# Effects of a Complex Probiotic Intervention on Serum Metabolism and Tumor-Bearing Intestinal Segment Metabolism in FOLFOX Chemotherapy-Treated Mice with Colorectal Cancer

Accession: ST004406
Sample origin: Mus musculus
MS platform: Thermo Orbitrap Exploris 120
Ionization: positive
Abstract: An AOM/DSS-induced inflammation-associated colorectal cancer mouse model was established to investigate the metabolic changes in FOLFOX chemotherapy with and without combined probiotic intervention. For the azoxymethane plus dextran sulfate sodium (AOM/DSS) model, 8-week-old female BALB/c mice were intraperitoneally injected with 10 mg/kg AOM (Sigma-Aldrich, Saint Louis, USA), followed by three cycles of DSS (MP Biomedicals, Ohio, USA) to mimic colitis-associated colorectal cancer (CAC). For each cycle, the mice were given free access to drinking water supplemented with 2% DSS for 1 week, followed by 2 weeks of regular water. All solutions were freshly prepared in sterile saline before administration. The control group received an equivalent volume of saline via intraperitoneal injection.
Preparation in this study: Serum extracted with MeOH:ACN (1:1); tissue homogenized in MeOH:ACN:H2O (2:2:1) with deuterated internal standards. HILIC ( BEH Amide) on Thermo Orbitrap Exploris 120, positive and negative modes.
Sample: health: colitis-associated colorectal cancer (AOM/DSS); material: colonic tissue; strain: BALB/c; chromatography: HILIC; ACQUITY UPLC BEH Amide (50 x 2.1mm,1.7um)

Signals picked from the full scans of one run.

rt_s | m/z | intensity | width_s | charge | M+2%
23 | 169.076 | 4.4e7 | 5 | 1 | -
23 | 189.123 | 1.3e7 | 5 | 1 | -
23 | 267.134 | 1.2e7 | 3 | 1 | -
23 | 223.154 | 9.5e6 | 4 | 1 | -
23 | 217.154 | 8.3e6 | 4 | 1 | -
23 | 285.076 | 6.7e6 | 3 | 1 | -
23 | 191.081 | 5.9e6 | 4 | 1 | -
23 | 247.165 | 4.1e6 | 4 | 1 | -
23 | 245.136 | 3.4e6 | 5 | 1 | -
24 | 203.139 | 3.1e7 | 3 | 1 | -
24 | 233.149 | 2.7e7 | 3 | 1 | -
24 | 104.070 | 2.2e7 | 3 | 1 | -
24 | 173.071 | 1.3e7 | 3 | 1 | -
24 | 233.129 | 8.0e6 | 3 | 1 | -
24 | 265.121 | 5.3e6 | 3 | 1 | -
24 | 90.055 | 1.6e7 | 3 | 1 | -
24 | 253.118 | 1.5e7 | 3 | 1 | -
24 | 358.368 | 9.2e6 | 3 | 1 | -
24 | 134.081 | 8.6e6 | 3 | - | -
24 | 209.138 | 8.4e6 | 3 | 1 | -
24 | 219.134 | 6.1e6 | 4 | 1 | -
24 | 243.170 | 4.0e6 | 3 | - | -
25 | 370.277 | 2.3e7 | 2 | 1 | 3
25 | 330.337 | 8.8e6 | 3 | 1 | -
25 | 409.271 | 5.9e6 | 2 | - | -
25 | 302.305 | 5.2e6 | 3 | - | -
25 | 385.212 | 3.9e6 | 3 | - | -
25 | 368.261 | 3.6e6 | 2 | - | -
26 | 274.273 | 1.2e9 | 3 | 1 | 2
26 | 344.262 | 1.0e7 | 3 | - | -
26 | 318.300 | 1.5e7 | 3 | 1 | -
27 | 195.123 | 1.9e7 | 3 | 1 | -
27 | 217.104 | 1.4e7 | 3 | 1 | -
27 | 233.078 | 4.5e6 | 3 | - | -
27 | 240.180 | 4.2e6 | 4 | 1 | -
28 | 123.055 | 2.0e8 | 3 | 1 | -
28 | 127.080 | 1.0e7 | 3 | - | -
28 | 175.108 | 8.2e6 | 3 | 1 | -
28 | 437.302 | 5.2e6 | 3 | 1 | -
28 | 239.149 | 4.8e6 | 4 | 1 | -
28 | 151.096 | 4.2e6 | 3 | 1 | -
28 | 120.065 | 1.2e7 | 3 | 1 | -
28 | 191.102 | 1.0e7 | 5 | 1 | -
28 | 411.287 | 3.7e6 | 4 | 1 | -
29 | 161.092 | 2.4e7 | 4 | 1 | -
30 | 74.096 | 1.5e7 | 7 | - | -
30 | 235.108 | 7.3e6 | 3 | 1 | -
30 | 300.289 | 2.4e7 | 3 | 1 | 2
30 | 282.279 | 1.4e7 | 3 | 1 | -
31 | 111.055 | 7.7e6 | 7 | 1 | -
32 | 108.055 | 3.5e6 | 12 | - | -
33 | 244.263 | 7.6e6 | 4 | 1 | -
33 | 187.107 | 7.4e6 | 3 | 1 | -
34 | 147.076 | 2.1e7 | 3 | 1 | -
34 | 854.568 | 1.1e7 | 3 | 1 | -
34 | 816.589 | 1.1e7 | 3 | 1 | -
34 | 177.087 | 8.2e6 | 3 | 1 | -
34 | 886.631 | 6.5e6 | 3 | 1 | -
34 | 878.568 | 4.1e6 | 3 | 1 | -
34 | 882.599 | 3.8e6 | 3 | 1 | -
34 | 834.599 | 9.2e7 | 3 | 1 | -
34 | 766.574 | 7.2e7 | 3 | 1 | -
34 | 794.604 | 6.4e7 | 3 | 1 | 26
34 | 792.589 | 3.5e7 | 3 | 1 | -
34 | 790.574 | 3.2e7 | 3 | 1 | -
34 | 818.604 | 2.5e7 | 3 | 1 | -
34 | 774.542 | 1.9e7 | 3 | 1 | -
34 | 858.600 | 9.9e6 | 3 | 1 | -
34 | 822.637 | 7.8e6 | 3 | 1 | -
34 | 856.582 | 6.5e6 | 3 | 1 | -
34 | 860.613 | 6.2e6 | 3 | 1 | -
34 | 862.630 | 5.9e6 | 3 | 1 | -
34 | 864.645 | 5.3e6 | 3 | 1 | -
34 | 780.590 | 3.6e6 | 4 | 1 | -
35 | 810.598 | 3.6e8 | 4 | 1 | 17
35 | 808.583 | 1.1e8 | 4 | 1 | -
35 | 832.583 | 2.9e7 | 4 | 1 | -
35 | 750.542 | 2.8e7 | 5 | 1 | -
35 | 838.630 | 2.7e7 | 3 | 1 | 16
35 | 90.067 | 1.6e7 | 4 | - | -
35 | 830.568 | 1.3e7 | 4 | 1 | -
35 | 776.557 | 1.2e7 | 4 | 1 | -
35 | 90.179 | 8.6e6 | 3 | - | -
35 | 848.555 | 5.6e6 | 3 | 1 | 19
35 | 89.843 | 4.7e6 | 4 | - | -
35 | 89.619 | 4.4e6 | 2 | - | -
35 | 772.526 | 3.7e6 | 4 | 1 | -
35 | 806.568 | 1.0e8 | 5 | 1 | -
35 | 768.589 | 3.3e7 | 5 | 1 | -
35 | 748.527 | 2.6e7 | 5 | 1 | -
35 | 752.557 | 1.8e7 | 5 | 1 | 18
35 | 332.331 | 3.6e6 | 4 | 1 | -
36 | 782.567 | 3.2e8 | 5 | 1 | -
36 | 724.526 | 2.6e7 | 6 | 1 | 22
36 | 86.953 | 1.6e7 | 5 | - | -
36 | 87.064 | 7.9e6 | 4 | - | -
36 | 804.551 | 7.7e6 | 5 | 1 | -
36 | 796.582 | 5.6e6 | 5 | 1 | -
36 | 772.620 | 4.7e6 | 5 | 1 | 13
36 | 820.524 | 4.3e6 | 5 | 1 | -
36 | 84.510 | 4.0e6 | 2 | - | -
37 | 87.400 | 5.5e6 | 3 | - | -
37 | 742.574 | 5.3e6 | 7 | 1 | -
37 | 304.299 | 3.8e6 | 4 | 1 | -
37 | 84.621 | 3.4e6 | 2 | 1 | -
37 | 786.598 | 1.3e8 | 6 | 1 | -
37 | 744.589 | 1.8e7 | 7 | 1 | -
37 | 780.551 | 1.2e7 | 7 | 1 | -
37 | 792.551 | 5.1e6 | 7 | 1 | -
37 | 87.176 | 3.9e6 | 6 | - | -
38 | 760.582 | 2.7e8 | 8 | 1 | 11
38 | 758.568 | 2.6e8 | 8 | 1 | -
38 | 746.605 | 3.6e7 | 8 | 1 | 11
38 | 756.553 | 1.9e7 | 8 | 1 | -
38 | 768.552 | 1.6e7 | 7 | 1 | 24
38 | 84.286 | 1.2e7 | 8 | - | -
38 | 84.510 | 1.1e7 | 7 | - | -
38 | 764.521 | 8.5e6 | 7 | 1 | -
38 | 284.331 | 6.6e6 | 4 | 1 | -
38 | 766.535 | 6.2e6 | 7 | 1 | -
38 | 84.397 | 5.8e6 | 8 | - | -
38 | 84.621 | 5.4e6 | 8 | 1 | -
38 | 772.583 | 5.2e6 | 7 | 1 | -
38 | 754.536 | 4.8e6 | 7 | 1 | -
38 | 774.598 | 3.9e6 | 6 | 1 | 13
38 | 798.538 | 3.7e6 | 7 | 1 | -
38 | 81.395 | 3.6e6 | 3 | - | -
39 | 718.574 | 1.2e7 | 9 | 1 | -
39 | 796.524 | 3.7e6 | 7 | 1 | -
39 | 702.541 | 3.5e6 | 7 | 1 | -
40 | 732.552 | 9.9e7 | 9 | 1 | -
40 | 730.537 | 1.3e7 | 8 | 1 | -
40 | 740.521 | 7.3e6 | 7 | 1 | -
40 | 342.336 | 6.0e6 | 5 | 1 | -
40 | 81.395 | 4.8e6 | 7 | - | -
41 | 744.552 | 9.0e6 | 8 | 1 | -
41 | 746.567 | 8.8e6 | 8 | 1 | 17
41 | 742.536 | 4.3e6 | 9 | 1 | -
41 | 734.567 | 6.3e7 | 9 | 1 | 10
41 | 111.055 | 4.1e6 | 5 | - | -
41 | 716.522 | 4.0e6 | 9 | 1 | -
42 | 706.537 | 2.6e7 | 8 | 1 | 10
42 | 74.096 | 9.9e6 | 5 | - | -
42 | 720.552 | 8.6e6 | 8 | 1 | 10
42 | 718.536 | 5.6e6 | 9 | 1 | -
42 | 704.522 | 5.1e6 | 9 | 1 | -
44 | 74.096 | 1.3e7 | 5 | - | -
45 | 207.097 | 3.7e6 | 5 | 1 | -
45 | 74.096 | 1.1e7 | 2 | - | -
45 | 111.055 | 5.8e6 | 17 | 1 | -
45 | 703.575 | 5.0e6 | 16 | 1 | -
51 | 74.096 | 1.3e7 | 8 | - | -
51 | 175.082 | 4.1e6 | 4 | - | -
53 | 785.591 | 4.7e7 | 3 | 1 | -
53 | 230.248 | 2.1e7 | 5 | 1 | 1
53 | 807.574 | 7.4e6 | 3 | - | -
53 | 357.278 | 5.5e6 | 3 | 1 | -
53 | 823.548 | 4.7e6 | 3 | 1 | 21
53 | 802.620 | 3.7e6 | 3 | 1 | -
54 | 318.300 | 3.9e7 | 3 | 1 | 2
54 | 154.097 | 8.4e6 | 6 | 1 | -
55 | 353.232 | 3.7e7 | 4 | 1 | 2
55 | 218.113 | 8.0e6 | 4 | 1 | -
55 | 74.096 | 1.2e7 | 7 | - | -
55 | 200.103 | 4.4e6 | 4 | 1 | -
61 | 232.129 | 4.0e6 | 3 | 1 | -
62 | 111.055 | 4.0e6 | 5 | - | -
63 | 74.096 | 1.3e7 | 17 | - | -
64 | 136.062 | 6.7e6 | 6 | 1 | -
67 | 713.066 | 2.1e7 | 9 | 1 | 81
67 | 711.069 | 1.8e7 | 9 | 1 | -
67 | 717.060 | 9.3e6 | 9 | 1 | 42
67 | 709.072 | 9.1e6 | 9 | 1 | -
67 | 338.050 | 3.6e6 | 9 | - | -
69 | 102.128 | 4.3e6 | 18 | - | -
71 | 137.045 | 5.9e8 | 3 | - | -
72 | 529.338 | 9.3e6 | 5 | 1 | 6
73 | 273.084 | 5.9e7 | 7 | 1 | 1
73 | 250.104 | 1.2e7 | 6 | 1 | -
73 | 295.066 | 6.5e6 | 6 | 1 | -
74 | 137.045 | 9.5e8 | 6 | 1 | -
74 | 114.066 | 4.7e7 | 6 | 1 | -
74 | 159.028 | 1.8e7 | 6 | 1 | -
74 | 175.001 | 1.8e7 | 7 | 1 | 7
74 | 138.043 | 1.3e7 | 7 | 1 | -
75 | 268.104 | 4.8e7 | 6 | 1 | -
79 | 239.106 | 1.4e7 | 3 | 1 | 5
80 | 182.103 | 1.4e7 | 9 | - | -
80 | 279.170 | 5.4e6 | 4 | 1 | -
81 | 175.001 | 1.6e7 | 9 | 1 | 7
82 | 533.325 | 4.1e6 | 4 | 1 | -
85 | 226.082 | 4.4e6 | 7 | 1 | -
85 | 454.389 | 3.8e6 | 11 | 1 | -
87 | 448.342 | 1.6e7 | 12 | 1 | -
87 | 198.062 | 4.0e6 | 4 | 1 | -
89 | 245.186 | 1.0e7 | 9 | 1 | 1
89 | 428.373 | 3.4e7 | 11 | 1 | 4
91 | 426.357 | 2.6e7 | 10 | 1 | -
93 | 424.342 | 1.2e7 | 9 | 1 | -
93 | 133.072 | 9.6e6 | 5 | 1 | -
93 | 155.054 | 8.4e6 | 5 | 1 | -
93 | 141.999 | 4.2e6 | 5 | - | -
94 | 74.096 | 1.6e7 | 7 | - | -
94 | 102.128 | 7.7e6 | 21 | 1 | -
95 | 400.341 | 1.0e8 | 8 | 1 | 4
97 | 813.682 | 1.4e7 | 9 | 1 | 13
97 | 398.326 | 5.8e6 | 8 | 1 | -
97 | 811.668 | 2.0e7 | 9 | 1 | -
97 | 809.652 | 4.2e6 | 7 | 1 | -
98 | 785.652 | 4.8e6 | 7 | 1 | 17
99 | 783.637 | 4.5e6 | 7 | 1 | -
100 | 74.096 | 1.7e7 | 11 | - | -
100 | 372.310 | 1.4e7 | 6 | 1 | 4
100 | 757.621 | 7.0e6 | 7 | 1 | 24
101 | 548.407 | 4.0e6 | 5 | 1 | 8
102 | 729.590 | 2.7e7 | 6 | 1 | -
102 | 731.605 | 1.8e7 | 7 | 1 | 9
102 | 536.407 | 4.2e6 | 6 | 1 | 6
102 | 88.112 | 4.1e6 | 31 | - | -
102 | 379.295 | 4.0e6 | 4 | 1 | -
102 | 181.028 | 3.6e6 | 28 | 1 | -
102 | 165.051 | 5.9e6 | 23 | - | -
103 | 725.556 | 1.1e7 | 7 | 1 | -
103 | 520.376 | 8.7e6 | 6 | 1 | -
103 | 741.530 | 8.5e6 | 7 | 1 | 17
104 | 703.573 | 3.9e8 | 6 | 1 | 11
104 | 701.558 | 4.4e7 | 6 | 1 | -
104 | 508.376 | 4.0e7 | 7 | 1 | 5
104 | 78.175 | 1.8e7 | 5 | - | -
104 | 572.370 | 8.4e6 | 6 | 1 | 7
104 | 78.287 | 8.1e6 | 5 | - | -
104 | 570.354 | 5.4e6 | 7 | 1 | -
104 | 689.558 | 1.3e7 | 6 | 1 | 9
105 | 146.117 | 6.4e7 | 4 | 1 | -
105 | 568.339 | 3.4e7 | 6 | 1 | -
105 | 155.174 | 1.6e7 | 4 | 1 | -
106 | 506.360 | 1.4e8 | 5 | 1 | -
106 | 544.339 | 7.8e7 | 5 | 1 | -
106 | 494.360 | 2.4e7 | 6 | 1 | 5
106 | 675.543 | 1.2e7 | 5 | 1 | 9
106 | 279.079 | 6.4e6 | 5 | 1 | -
106 | 985.699 | 5.9e6 | 4 | 1 | -
106 | 492.344 | 1.7e7 | 6 | 1 | -
106 | 490.329 | 1.3e7 | 5 | 1 | -
106 | 231.170 | 8.9e6 | 7 | 1 | -
106 | 488.312 | 8.1e6 | 6 | 1 | -
106 | 178.134 | 5.8e6 | 4 | 1 | -
106 | 608.464 | 5.2e6 | 5 | 1 | 7
106 | 606.449 | 4.2e6 | 5 | 1 | -
107 | 466.328 | 1.7e8 | 5 | 1 | 4
107 | 504.344 | 2.4e7 | 5 | 1 | -
107 | 945.664 | 7.9e6 | 4 | 1 | 13
108 | 480.343 | 8.7e8 | 5 | 1 | 5
108 | 959.683 | 2.2e7 | 4 | 1 | 15
108 | 943.650 | 1.2e7 | 5 | 1 | -
108 | 502.326 | 1.1e7 | 5 | 1 | -
108 | 526.292 | 1.0e7 | 5 | 1 | -
108 | 929.633 | 9.3e6 | 5 | 1 | -
108 | 518.300 | 8.1e6 | 5 | 1 | -
108 | 464.313 | 3.4e8 | 5 | 1 | -
108 | 927.618 | 1.1e7 | 5 | 1 | -
108 | 580.433 | 1.0e7 | 5 | 1 | -
108 | 502.292 | 9.7e6 | 5 | 1 | -
108 | 917.635 | 9.6e6 | 3 | 1 | 11
108 | 486.295 | 8.5e6 | 5 | 1 | -
108 | 502.269 | 6.2e6 | 5 | 1 | -
108 | 975.676 | 4.6e6 | 5 | 1 | 14
109 | 520.339 | 6.9e7 | 5 | 1 | -
109 | 478.329 | 2.0e7 | 5 | 1 | -
109 | 901.603 | 1.9e7 | 4 | 1 | -
109 | 578.417 | 9.8e6 | 4 | 1 | -
109 | 533.325 | 5.7e6 | 5 | 1 | -
109 | 249.126 | 5.1e6 | 4 | 1 | -
110 | 462.297 | 4.7e7 | 4 | 1 | -
110 | 450.297 | 3.9e6 | 5 | 1 | -
110 | 438.297 | 6.2e8 | 4 | 1 | 3
110 | 452.313 | 3.6e7 | 5 | 1 | 4
110 | 592.469 | 2.2e7 | 4 | 1 | 16
110 | 552.401 | 1.6e7 | 4 | 1 | 6
110 | 494.324 | 1.5e7 | 4 | - | -
110 | 572.370 | 7.7e6 | 4 | 1 | -
110 | 899.587 | 5.6e6 | 4 | 1 | -
110 | 987.675 | 4.1e6 | 4 | 1 | -
111 | 550.386 | 3.6e7 | 4 | 1 | -
111 | 875.587 | 3.3e7 | 3 | 1 | 15
111 | 460.279 | 1.7e7 | 5 | 1 | -
111 | 538.386 | 1.4e7 | 4 | 1 | 6
111 | 476.253 | 9.8e6 | 5 | 1 | 8
111 | 590.454 | 6.4e6 | 4 | 1 | -
111 | 578.454 | 4.5e6 | 4 | 1 | 22
112 | 961.660 | 2.3e7 | 3 | 1 | 18
112 | 548.371 | 2.1e7 | 5 | 1 | -
112 | 566.454 | 1.1e7 | 5 | 1 | 8
112 | 436.282 | 8.1e6 | 4 | 1 | -
112 | 719.569 | 7.2e6 | 4 | 1 | -
112 | 524.369 | 1.2e9 | 4 | 1 | 6
112 | 546.353 | 3.5e7 | 4 | 1 | -
112 | 1047.733 | 2.4e7 | 3 | 1 | 20
112 | 564.438 | 2.3e7 | 5 | 1 | -
112 | 424.282 | 1.4e7 | 3 | 1 | -
112 | 721.584 | 8.6e6 | 5 | 1 | 10
112 | 1045.718 | 7.7e6 | 3 | 1 | -
112 | 536.371 | 5.3e6 | 4 | 1 | -
112 | 582.423 | 3.5e6 | 4 | 1 | -
113 | 522.355 | 1.8e8 | 5 | 1 | -
113 | 562.326 | 2.2e7 | 4 | 1 | 12
113 | 706.378 | 7.6e6 | 3 | 1 | -
113 | 410.266 | 7.2e6 | 3 | 1 | -
113 | 933.629 | 4.1e6 | 7 | 1 | -
114 | 538.422 | 3.1e7 | 5 | 1 | 6
114 | 1019.702 | 1.8e7 | 3 | 1 | 18
114 | 554.360 | 7.1e6 | 5 | 1 | 12
114 | 562.422 | 6.5e6 | 5 | 1 | -
114 | 137.046 | 1.2e8 | 5 | 1 | -
114 | 269.088 | 8.4e7 | 5 | 1 | 1
114 | 510.355 | 3.9e7 | 4 | 1 | 6
114 | 536.407 | 2.5e7 | 4 | 1 | -
114 | 559.150 | 4.1e6 | 4 | 1 | -
114 | 1017.684 | 4.1e6 | 3 | 1 | -
115 | 537.168 | 6.9e7 | 4 | 1 | 4
115 | 750.404 | 9.9e6 | 4 | 1 | 11
115 | 444.368 | 8.2e6 | 3 | 1 | -
116 | 496.338 | 1.5e9 | 3 | 1 | 5
116 | 510.390 | 1.4e8 | 4 | 1 | 5
116 | 991.670 | 3.2e7 | 3 | 1 | 17
116 | 518.321 | 2.9e7 | 4 | 1 | -
116 | 1003.708 | 2.7e7 | 3 | 1 | 28
116 | 534.391 | 2.4e7 | 4 | 1 | -
116 | 534.295 | 2.2e7 | 4 | 1 | 11
116 | 442.352 | 1.4e7 | 4 | 1 | -
116 | 977.651 | 9.3e6 | 2 | 1 | -
116 | 532.375 | 8.7e6 | 4 | 1 | -
116 | 522.391 | 5.5e6 | 3 | 1 | -
116 | 989.687 | 4.0e6 | 3 | - | -
116 | 508.375 | 1.3e9 | 4 | 1 | -
116 | 482.325 | 9.3e7 | 5 | 1 | 5
116 | 494.324 | 2.7e7 | 4 | 1 | -
116 | 530.357 | 2.4e7 | 4 | 1 | -
116 | 546.331 | 1.8e7 | 3 | 1 | -
116 | 1015.744 | 1.2e7 | 3 | 1 | 45
117 | 480.309 | 2.9e7 | 4 | 1 | -
117 | 440.336 | 5.5e6 | 3 | 1 | -
118 | 506.360 | 1.3e8 | 3 | 1 | -
118 | 494.360 | 3.1e7 | 3 | 1 | -
118 | 989.733 | 1.0e7 | 3 | 1 | -
118 | 977.696 | 4.6e6 | 3 | 1 | -
118 | 478.292 | 4.5e6 | 3 | 1 | -
118 | 217.154 | 4.5e6 | 3 | - | -
118 | 482.359 | 1.4e9 | 3 | 1 | 5
118 | 454.292 | 6.1e7 | 3 | 1 | 4
118 | 416.336 | 2.6e7 | 3 | 1 | 4
118 | 468.310 | 1.8e7 | 3 | 1 | 4
118 | 963.715 | 1.7e7 | 3 | - | -
119 | 466.329 | 1.4e8 | 3 | 1 | -
119 | 504.342 | 4.1e7 | 3 | 1 | -
119 | 520.316 | 2.8e7 | 3 | 1 | 9
119 | 947.684 | 7.5e6 | 3 | 1 | -
119 | 414.321 | 5.6e6 | 3 | 1 | -
119 | 734.410 | 3.8e6 | 3 | 1 | -
120 | 480.344 | 1.8e8 | 3 | 1 | -
120 | 468.344 | 1.0e8 | 3 | 1 | 4
120 | 584.370 | 1.3e7 | 3 | 1 | -
120 | 502.327 | 6.5e6 | 3 | 1 | -
120 | 488.311 | 5.8e6 | 3 | 1 | -
120 | 518.300 | 4.4e6 | 3 | 1 | -
120 | 490.327 | 4.1e6 | 4 | 1 | -
120 | 452.277 | 3.5e6 | 3 | 1 | -
120 | 464.313 | 1.6e7 | 3 | 1 | -
120 | 452.313 | 3.5e6 | 4 | - | -
121 | 440.313 | 1.2e8 | 3 | 1 | 4
121 | 454.328 | 1.1e8 | 3 | 1 | 4
121 | 462.296 | 7.2e6 | 3 | 1 | -
121 | 478.269 | 3.9e6 | 3 | 1 | -
122 | 388.306 | 1.1e7 | 3 | 1 | -
122 | 476.311 | 7.0e6 | 3 | 1 | -
122 | 240.102 | 4.7e6 | 5 | 1 | -
122 | 492.285 | 4.4e6 | 3 | 1 | -
122 | 386.290 | 3.7e6 | 4 | 1 | -
122 | 307.044 | 2.2e7 | 9 | 1 | 7
122 | 292.074 | 6.7e6 | 16 | - | -
124 | 291.070 | 1.6e7 | 9 | - | -
124 | 74.096 | 7.8e6 | 7 | - | -
124 | 540.366 | 3.5e6 | 3 | 1 | -
125 | 288.192 | 7.8e6 | 3 | 1 | -
126 | 74.096 | 9.7e6 | 3 | - | -
126 | 160.133 | 6.0e6 | 3 | 1 | -
126 | 111.055 | 4.4e6 | 20 | 1 | -
126 | 274.201 | 4.2e6 | 3 | 1 | 3
126 | 360.274 | 6.0e6 | 3 | 1 | -
127 | 267.134 | 5.1e6 | 3 | 1 | -
128 | 271.074 | 2.3e7 | 3 | 1 | 4
130 | 203.139 | 8.6e6 | 3 | 1 | -
130 | 379.296 | 5.3e6 | 3 | 1 | -
130 | 233.149 | 4.0e6 | 4 | 1 | -
131 | 223.108 | 1.6e7 | 4 | 1 | -
131 | 253.118 | 4.7e6 | 4 | 1 | -
132 | 487.178 | 4.3e7 | 3 | 1 | 4
132 | 244.093 | 3.1e7 | 5 | 1 | 1
132 | 112.050 | 1.9e7 | 4 | 1 | -
132 | 266.075 | 1.0e7 | 5 | 1 | -
